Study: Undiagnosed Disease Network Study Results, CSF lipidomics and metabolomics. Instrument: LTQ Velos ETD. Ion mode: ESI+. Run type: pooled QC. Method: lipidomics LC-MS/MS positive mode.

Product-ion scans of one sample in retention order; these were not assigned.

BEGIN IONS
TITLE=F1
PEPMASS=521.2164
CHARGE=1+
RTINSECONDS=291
463.163 999
461.243 547
503.155 355
211.239 329
303.229 187
446.859 141
465.320 118
489.331 100
475.394 97
504.370 94
450.950 89
421.068 88
391.208 80
436.026 79
237.283 77
426.279 74
365.318 70
272.952 70
END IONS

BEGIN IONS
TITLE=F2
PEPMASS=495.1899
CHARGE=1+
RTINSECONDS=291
195.042 999
439.128 694
495.190 318
369.212 242
211.073 162
127.015 119
313.120 115
165.031 115
229.099 104
245.094 92
181.026 76
189.031 48
383.066 44
283.109 38
193.062 35
181.062 24
179.047 20
194.066 19
END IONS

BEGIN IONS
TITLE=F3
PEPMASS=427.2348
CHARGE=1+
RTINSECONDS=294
315.184 999
410.328 749
269.178 637
185.081 598
409.018 597
297.046 331
367.015 310
203.137 208
287.177 176
239.151 147
381.233 145
369.276 125
385.475 107
395.276 104
179.114 92
382.807 92
181.098 91
384.014 88
END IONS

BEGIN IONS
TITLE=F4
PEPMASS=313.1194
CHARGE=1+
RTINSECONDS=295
257.032 999
83.042 465
174.988 203
295.191 115
227.030 89
253.186 52
239.186 44
277.115 38
255.109 30
271.123 29
294.368 25
231.156 24
243.250 23
181.146 21
183.142 20
283.255 20
296.216 18
285.358 15
END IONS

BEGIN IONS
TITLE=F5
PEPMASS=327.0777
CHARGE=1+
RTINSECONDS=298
253.145 999
309.242 539
250.941 396
271.192 286
267.262 243
133.142 222
177.176 208
235.202 158
217.212 156
265.220 123
268.122 113
295.203 108
291.186 98
221.090 89
310.169 81
89.112 75
283.105 73
294.257 73
END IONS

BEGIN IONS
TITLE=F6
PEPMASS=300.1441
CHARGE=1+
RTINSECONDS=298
282.225 999
90.026 292
283.237 39
244.015 15
256.292 14
240.989 11
END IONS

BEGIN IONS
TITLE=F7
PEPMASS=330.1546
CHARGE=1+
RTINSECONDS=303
312.267 999
270.288 682
186.097 614
210.171 577
120.147 471
313.184 299
209.084 277
237.291 267
145.090 207
269.328 173
207.157 168
102.045 166
258.155 151
268.325 150
238.274 120
270.961 116
272.117 96
273.310 82
END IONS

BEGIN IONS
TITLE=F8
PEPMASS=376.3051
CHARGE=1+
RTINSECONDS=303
261.044 999
320.113 659
279.054 467
235.064 279
264.049 201
217.054 149
263.047 148
319.109 120
316.894 54
359.160 50
368.877 40
301.080 37
274.087 36
115.991 35
232.790 34
282.137 32
180.908 31
295.861 27
END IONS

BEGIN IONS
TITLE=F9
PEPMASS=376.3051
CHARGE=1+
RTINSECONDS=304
151.093 999
341.237 502
320.155 350
359.258 309
358.278 238
316.961 127
319.150 107
261.037 99
315.816 92
367.930 86
318.144 78
349.115 70
133.054 63
280.247 57
340.335 56
344.209 56
166.122 52
313.080 48
END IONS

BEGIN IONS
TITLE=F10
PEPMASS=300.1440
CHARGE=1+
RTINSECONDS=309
282.214 999
90.068 273
283.349 34
244.116 21
240.261 18
272.200 17
254.247 13
241.064 12
END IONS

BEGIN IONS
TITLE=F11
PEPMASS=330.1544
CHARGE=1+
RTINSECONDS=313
312.213 999
185.986 703
270.191 595
269.276 380
313.229 292
311.109 272
258.153 224
268.330 194
298.146 188
256.243 178
237.224 171
238.220 147
272.106 147
271.040 133
287.163 111
274.100 110
288.339 109
207.175 97
END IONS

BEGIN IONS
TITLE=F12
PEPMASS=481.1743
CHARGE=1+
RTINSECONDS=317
425.112 999
245.094 558
181.026 361
189.031 221
481.175 215
369.050 123
151.016 37
301.156 25
195.042 20
END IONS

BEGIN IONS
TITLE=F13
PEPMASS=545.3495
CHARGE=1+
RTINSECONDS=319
419.222 999
485.145 899
545.352 877
245.027 577
536.570 497
527.250 376
486.502 329
126.946 290
487.299 269
345.010 268
509.057 266
488.214 263
507.262 256
460.199 250
489.114 243
513.473 212
501.277 189
529.049 169
END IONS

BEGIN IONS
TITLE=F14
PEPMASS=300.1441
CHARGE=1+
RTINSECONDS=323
282.234 999
90.087 315
283.192 140
241.063 35
200.137 30
103.074 24
257.324 23
244.214 22
265.277 22
242.155 20
258.325 18
242.985 18
290.704 18
146.090 17
259.164 16
256.182 13
204.164 12
228.097 12
END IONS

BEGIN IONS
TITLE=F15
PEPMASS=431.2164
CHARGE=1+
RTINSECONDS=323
245.094 999
189.031 285
375.172 256
319.109 137
301.156 127
431.218 33
263.046 25
101.060 17
313.157 15
371.164 10
END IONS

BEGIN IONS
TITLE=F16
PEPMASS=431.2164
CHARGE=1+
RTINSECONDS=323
375.131 999
245.046 282
301.094 183
313.123 39
413.249 19
188.997 11
END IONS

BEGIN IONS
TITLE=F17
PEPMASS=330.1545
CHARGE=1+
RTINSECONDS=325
312.198 999
186.094 791
270.313 787
311.284 387
313.192 277
238.244 262
269.223 249
268.292 181
145.086 180
287.056 149
285.928 137
237.224 133
272.131 132
207.083 127
254.158 122
288.120 119
283.216 104
267.052 104
END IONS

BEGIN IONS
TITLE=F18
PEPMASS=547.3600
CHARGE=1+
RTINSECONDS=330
530.325 999
529.364 841
487.210 634
488.282 380
538.390 146
503.173 135
237.216 134
489.438 92
511.167 89
509.135 61
475.089 60
386.722 57
491.006 56
528.300 53
431.141 53
537.511 51
512.199 37
219.141 37
END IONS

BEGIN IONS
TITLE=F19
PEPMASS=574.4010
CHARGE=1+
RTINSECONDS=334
516.229 999
490.415 441
160.153 384
246.123 340
258.214 335
440.511 332
206.146 331
385.894 323
272.706 312
210.254 309
166.125 308
439.117 308
178.112 296
END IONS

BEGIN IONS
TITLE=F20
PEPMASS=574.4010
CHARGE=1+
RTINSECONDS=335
557.312 999
556.199 484
516.273 423
488.305 365
539.296 303
565.737 227
514.037 224
515.153 214
502.372 152
542.491 113
489.140 113
517.308 110
291.136 103
531.170 103
448.230 96
487.424 78
552.564 75
311.194 67
END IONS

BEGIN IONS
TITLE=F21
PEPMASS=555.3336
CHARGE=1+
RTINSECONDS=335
495.147 999
537.175 859
497.191 755
546.881 683
487.283 621
538.296 591
536.405 419
255.005 262
496.105 255
519.240 254
523.432 216
469.474 215
499.393 198
525.200 193
510.605 182
429.249 178
479.540 174
470.861 164
END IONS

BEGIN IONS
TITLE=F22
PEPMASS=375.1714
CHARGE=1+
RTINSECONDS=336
319.109 999
375.172 611
263.047 477
END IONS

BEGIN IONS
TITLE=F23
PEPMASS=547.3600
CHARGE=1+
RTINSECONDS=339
530.391 999
529.335 918
487.210 468
488.364 249
538.197 240
489.220 106
237.224 96
538.926 79
431.288 64
528.352 59
511.413 43
506.002 42
362.318 39
505.159 37
503.172 36
490.121 36
484.356 34
263.187 33
END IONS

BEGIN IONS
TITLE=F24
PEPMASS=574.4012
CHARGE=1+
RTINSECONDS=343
556.287 999
574.395 839
557.426 730
488.398 247
516.078 212
565.355 123
515.167 114
542.222 103
566.195 94
543.293 76
539.322 73
468.289 71
487.393 69
514.140 63
359.387 62
559.124 61
311.141 60
447.267 59
END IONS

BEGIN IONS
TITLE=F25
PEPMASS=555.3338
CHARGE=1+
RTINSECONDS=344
546.892 999
537.339 975
487.351 926
495.230 891
497.266 535
538.385 443
496.234 328
548.832 237
186.082 235
494.531 220
498.162 217
510.417 215
536.476 201
519.048 188
525.309 174
421.231 170
221.054 166
433.305 161
END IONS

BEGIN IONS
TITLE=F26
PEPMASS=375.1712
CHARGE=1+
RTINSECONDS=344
319.109 999
375.172 601
263.047 474
END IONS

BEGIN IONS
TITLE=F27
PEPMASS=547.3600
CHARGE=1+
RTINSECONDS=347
538.193 999
530.277 546
529.190 408
487.172 271
538.897 242
474.929 89
488.306 80
475.742 45
353.128 42
531.253 29
237.299 28
432.377 21
489.203 19
512.277 18
511.212 18
355.033 17
484.993 16
345.152 13
END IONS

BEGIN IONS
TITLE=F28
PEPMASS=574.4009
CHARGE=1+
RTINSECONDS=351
556.402 999
557.460 501
488.295 236
487.346 209
539.379 126
564.711 88
532.110 84
515.148 78
517.336 74
514.218 70
282.144 69
380.187 66
431.171 59
300.041 58
436.505 55
489.168 52
551.942 50
256.264 49
END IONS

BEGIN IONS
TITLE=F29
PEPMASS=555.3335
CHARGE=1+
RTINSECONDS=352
487.381 999
495.132 729
537.272 603
536.256 296
545.761 267
538.366 266
525.116 217
173.195 215
485.352 212
483.047 192
496.314 192
497.303 182
481.015 179
499.278 157
465.333 152
386.942 152
498.172 141
532.899 140
END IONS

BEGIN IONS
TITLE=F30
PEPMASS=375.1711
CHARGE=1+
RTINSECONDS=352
319.109 999
375.172 610
263.047 480
END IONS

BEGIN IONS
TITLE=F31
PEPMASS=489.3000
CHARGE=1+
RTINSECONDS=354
377.178 999
376.175 606
433.241 160
321.116 153
320.113 145
375.174 86
432.240 41
265.047 26
115.984 19
212.075 19
349.960 19
92.006 19
262.028 18
107.983 17
END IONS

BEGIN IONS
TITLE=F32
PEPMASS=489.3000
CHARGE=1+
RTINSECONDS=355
433.247 999
432.269 383
377.146 111
376.164 75
431.322 50
375.209 14
END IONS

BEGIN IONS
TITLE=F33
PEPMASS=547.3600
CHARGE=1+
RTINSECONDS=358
530.380 999
487.229 835
529.388 721
488.288 266
538.471 219
489.220 140
537.868 79
491.175 76
353.904 68
511.372 48
389.098 43
475.444 40
430.523 35
406.377 35
371.181 32
293.179 32
514.409 29
315.350 27
END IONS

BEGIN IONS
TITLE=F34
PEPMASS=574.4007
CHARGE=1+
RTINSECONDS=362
481.135 999
488.438 678
539.349 431
557.459 428
481.842 386
565.198 361
556.390 346
514.147 330
515.356 267
502.135 222
516.558 209
565.880 194
291.261 165
518.404 162
513.373 158
533.713 157
533.103 150
300.113 138
END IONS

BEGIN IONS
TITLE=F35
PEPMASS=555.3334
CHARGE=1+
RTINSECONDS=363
537.332 999
496.786 699
546.802 601
451.408 543
538.196 519
499.131 505
494.583 440
465.234 414
371.226 360
492.502 355
495.327 334
487.192 310
230.121 301
512.837 280
519.317 279
536.483 234
549.030 218
435.356 182
END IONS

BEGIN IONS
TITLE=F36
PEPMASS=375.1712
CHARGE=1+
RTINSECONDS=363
319.109 999
375.172 614
263.047 477
END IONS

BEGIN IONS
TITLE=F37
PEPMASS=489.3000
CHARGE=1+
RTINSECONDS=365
377.178 999
376.176 641
433.241 172
433.096 160
375.169 134
321.115 121
320.112 118
133.086 88
278.218 69
319.110 63
165.090 51
234.194 38
360.209 37
111.005 31
359.206 31
198.251 28
312.172 27
479.501 26
END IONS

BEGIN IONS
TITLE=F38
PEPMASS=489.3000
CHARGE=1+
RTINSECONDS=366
433.198 999
432.242 406
472.317 157
377.147 111
471.308 108
376.143 77
431.239 52
375.159 20
END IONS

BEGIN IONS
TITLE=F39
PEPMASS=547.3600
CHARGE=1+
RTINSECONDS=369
487.276 999
530.471 942
529.345 737
488.313 439
491.161 188
431.336 80
404.335 59
517.677 59
431.997 55
489.986 55
538.440 45
134.015 35
237.241 34
528.224 33
496.389 33
177.183 33
133.071 31
291.144 30
END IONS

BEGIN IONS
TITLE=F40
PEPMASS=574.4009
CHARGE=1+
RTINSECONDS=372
565.594 999
488.398 442
470.505 317
516.522 232
521.483 167
487.555 162
557.657 141
314.757 135
431.175 125
510.420 104
258.212 98
463.162 89
336.290 88
478.584 86
514.179 85
265.250 84
508.775 79
546.336 79
END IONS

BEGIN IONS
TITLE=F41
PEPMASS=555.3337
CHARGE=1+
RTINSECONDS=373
488.268 999
538.453 344
537.425 305
525.471 261
487.367 252
393.192 236
536.790 212
464.182 197
497.359 173
519.632 169
486.106 150
342.853 144
431.225 140
138.111 138
546.359 120
227.286 99
422.315 90
231.003 89
END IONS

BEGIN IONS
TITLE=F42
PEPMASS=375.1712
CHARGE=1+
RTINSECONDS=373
319.109 999
375.172 579
263.047 464
END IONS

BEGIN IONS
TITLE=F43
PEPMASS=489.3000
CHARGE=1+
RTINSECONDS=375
377.178 999
376.175 689
433.240 197
320.113 129
321.115 125
375.171 105
432.240 70
319.110 51
433.100 20
242.872 15
486.800 15
366.850 15
435.978 14
213.140 14
314.825 14
369.026 14
END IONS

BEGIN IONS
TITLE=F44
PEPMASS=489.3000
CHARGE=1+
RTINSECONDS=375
433.194 999
432.235 321
377.121 108
376.130 73
431.379 37
375.201 11
END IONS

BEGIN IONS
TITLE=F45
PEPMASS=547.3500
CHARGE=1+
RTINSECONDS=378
133.086 999
237.224 742
292.237 695
95.085 640
376.163 540
247.207 406
135.000 403
498.154 397
305.306 380
352.852 370
END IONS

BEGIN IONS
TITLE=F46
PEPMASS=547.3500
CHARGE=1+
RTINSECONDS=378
530.317 999
529.304 226
487.374 181
538.534 129
489.247 91
429.127 57
488.332 51
512.284 48
237.268 44
510.998 36
419.223 32
528.406 31
462.154 30
503.194 26
177.140 25
403.424 24
505.114 23
404.221 21
END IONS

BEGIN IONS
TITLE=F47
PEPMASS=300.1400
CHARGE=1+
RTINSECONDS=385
282.159 999
283.167 973
264.119 536
246.236 163
241.150 150
155.106 110
188.094 108
156.132 106
186.992 88
240.108 88
106.132 81
237.147 78
161.190 74
168.095 72
199.037 67
170.094 61
242.030 57
281.279 57
END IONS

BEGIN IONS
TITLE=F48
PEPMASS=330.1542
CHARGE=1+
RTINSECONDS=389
268.275 999
269.291 355
270.231 267
311.345 225
312.255 169
186.062 123
274.047 105
313.169 82
272.091 34
238.266 34
187.196 33
213.069 31
273.056 31
258.143 27
294.247 25
207.264 25
145.103 23
130.099 21
END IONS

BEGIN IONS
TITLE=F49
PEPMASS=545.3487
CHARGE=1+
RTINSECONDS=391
184.023 999
527.299 971
185.020 228
526.322 151
528.312 52
485.027 49
486.198 49
487.252 35
125.014 31
509.250 29
419.245 24
345.227 16
307.016 15
503.337 12
433.260 11
END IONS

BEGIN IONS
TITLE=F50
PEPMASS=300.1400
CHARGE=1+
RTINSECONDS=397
283.283 999
264.285 920
240.073 483
241.068 283
169.095 218
106.142 208
259.144 195
256.112 190
285.176 174
245.205 168
215.036 161
258.062 152
246.208 133
168.044 132
114.123 118
271.207 116
211.992 116
207.160 88
END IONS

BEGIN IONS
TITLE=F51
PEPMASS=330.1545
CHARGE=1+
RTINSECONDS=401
187.082 999
269.141 552
270.159 543
188.121 332
311.260 208
312.272 198
268.332 129
227.182 62
186.102 59
228.176 37
145.172 34
207.096 31
294.057 29
255.188 28
313.312 26
273.117 23
130.048 22
274.127 18
END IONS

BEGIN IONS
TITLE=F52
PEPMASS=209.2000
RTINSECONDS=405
191.170 999
148.948 853
167.101 403
139.143 166
121.099 52
163.209 43
181.107 41
135.152 28
123.111 25
173.205 21
192.072 21
141.024 20
151.169 15
83.113 13
109.118 11
97.091 11
81.020 10
END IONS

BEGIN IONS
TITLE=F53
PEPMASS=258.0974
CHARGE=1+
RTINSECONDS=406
239.980 999
241.130 709
220.127 239
200.088 224
123.033 201
178.119 191
198.060 177
217.222 168
163.087 153
93.117 146
222.192 142
161.188 139
223.198 136
213.083 130
186.097 129
216.261 125
173.047 123
227.188 122
END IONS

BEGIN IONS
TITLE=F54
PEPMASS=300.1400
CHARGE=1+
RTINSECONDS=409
240.152 999
283.259 888
241.057 737
272.127 622
214.889 621
269.269 430
254.260 393
244.954 390
256.161 289
285.217 247
255.302 239
114.152 212
237.049 195
185.177 192
164.105 155
127.060 148
200.021 148
213.059 136
END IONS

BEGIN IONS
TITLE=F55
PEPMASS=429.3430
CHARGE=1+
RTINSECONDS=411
371.163 999
144.065 322
129.024 251
127.028 171
341.017 155
98.984 119
143.082 92
359.029 79
165.092 72
128.018 67
146.093 64
273.184 60
191.113 45
208.207 44
136.894 42
371.215 40
335.767 39
END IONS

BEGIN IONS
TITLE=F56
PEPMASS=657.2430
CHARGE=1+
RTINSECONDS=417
195.042 999
383.198 364
431.183 340
163.061 260
357.095 250
243.027 231
241.062 140
353.188 110
625.219 108
327.085 95
257.042 69
343.078 60
369.183 55
189.031 51
325.068 50
657.246 39
357.166 39
551.200 38
END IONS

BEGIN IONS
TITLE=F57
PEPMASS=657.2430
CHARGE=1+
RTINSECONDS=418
383.134 999
625.133 960
431.185 799
551.233 520
194.983 213
343.016 203
601.169 169
257.093 149
357.136 118
611.177 108
517.213 107
599.152 80
639.315 61
531.201 45
640.497 45
620.988 36
597.213 36
463.212 24
END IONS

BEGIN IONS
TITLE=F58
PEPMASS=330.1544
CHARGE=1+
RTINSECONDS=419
330.158 999
312.263 321
270.266 253
186.105 219
268.250 170
311.283 89
313.271 82
207.080 67
258.158 59
288.021 43
294.179 35
255.236 34
254.179 32
321.242 31
187.066 27
298.187 26
272.178 25
130.109 25
END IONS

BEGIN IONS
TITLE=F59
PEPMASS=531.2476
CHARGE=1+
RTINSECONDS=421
195.042 999
405.240 822
321.050 728
165.031 73
127.016 26
113.000 16
179.047 14
209.057 14
95.085 14
211.206 13
177.031 11
109.101 10
END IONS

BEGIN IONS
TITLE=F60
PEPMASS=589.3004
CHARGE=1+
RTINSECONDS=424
571.270 999
531.137 532
529.060 447
572.333 308
553.201 264
471.505 260
481.838 217
469.288 208
530.250 194
579.781 173
580.658 155
459.121 137
413.388 120
557.142 120
570.069 116
489.694 115
505.096 107
499.334 104
END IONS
